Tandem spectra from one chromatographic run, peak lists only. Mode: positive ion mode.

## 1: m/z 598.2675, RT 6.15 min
abundant [above 50% of base peak]:
598.2689
less abundant [15-50%]:
287.1394, 554.2435, 555.2587, 596.3976
low abundance [below 15%]:
167.0893, 252.1116, 270.1121, 578.3925, 579.3788

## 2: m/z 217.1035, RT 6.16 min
abundant [above 50% of base peak]:
217.1041
low abundance [below 15%]:
98.9755, 151.9383, 169.9941, 170.0717, 174.9399, 192.9838, 192.9999, 195.0120, 206.0138

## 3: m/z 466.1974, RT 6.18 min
abundant [above 50% of base peak]:
466.1940
less abundant [15-50%]:
406.1716
low abundance [below 15%]:
225.1017, 317.1314, 332.1266, 343.1301, 388.1655, 394.1473, 407.1870, 464.2827

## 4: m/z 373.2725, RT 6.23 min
abundant [above 50% of base peak]:
355.2605, 373.2760
less abundant [15-50%]:
161.1317, 356.2666
low abundance [below 15%]:
119.0844, 147.1185, 149.1328, 159.1165, 173.1323, 337.2507

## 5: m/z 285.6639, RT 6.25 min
abundant [above 50% of base peak]:
233.1316, 242.1351
less abundant [15-50%]:
206.1114, 215.1178, 224.1270, 251.1390, 254.1477, 260.1446, 263.1529, 272.1556

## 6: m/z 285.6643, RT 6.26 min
abundant [above 50% of base peak]:
206.1115, 215.1175, 224.1226, 242.1328, 251.1398, 263.1424
less abundant [15-50%]:
233.1329, 260.1440, 262.8397, 272.1502

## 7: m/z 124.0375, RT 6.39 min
abundant [above 50% of base peak]:
124.0373
low abundance [below 15%]:
80.0491, 96.0294, 96.0435, 107.0681, 113.9609

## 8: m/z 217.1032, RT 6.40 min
abundant [above 50% of base peak]:
217.1038
low abundance [below 15%]:
136.8853, 140.0028, 144.0827, 155.9681, 156.9873, 158.0101, 159.0078, 174.9611, 198.2217

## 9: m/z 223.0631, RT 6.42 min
abundant [above 50% of base peak]:
223.0630
less abundant [15-50%]:
205.1978, 207.0294
low abundance [below 15%]:
139.0061, 140.0042, 161.1294, 166.0911, 176.8810, 181.9762, 182.9851

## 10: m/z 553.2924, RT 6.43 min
abundant [above 50% of base peak]:
553.2936
low abundance [below 15%]:
131.0874, 144.1019, 338.1546, 411.2186, 447.2314, 465.2583, 502.3449, 511.2585, 525.2766

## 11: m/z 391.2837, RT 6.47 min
abundant [above 50% of base peak]:
355.2631, 373.2730, 391.2873
less abundant [15-50%]:
159.1158, 337.2463, 356.2675, 374.2730
low abundance [below 15%]:
105.0683, 199.1449, 375.2825

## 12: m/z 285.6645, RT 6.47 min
abundant [above 50% of base peak]:
206.1132, 224.1267, 254.1447, 263.1519, 266.2826
less abundant [15-50%]:
215.1190, 216.1233, 267.2868, 272.1549, 274.1541

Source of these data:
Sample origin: Mus musculus
MS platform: maXis
Preparation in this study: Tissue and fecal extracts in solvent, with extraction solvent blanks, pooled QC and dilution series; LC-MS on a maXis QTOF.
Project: CalTech murine model autism study
Keywords: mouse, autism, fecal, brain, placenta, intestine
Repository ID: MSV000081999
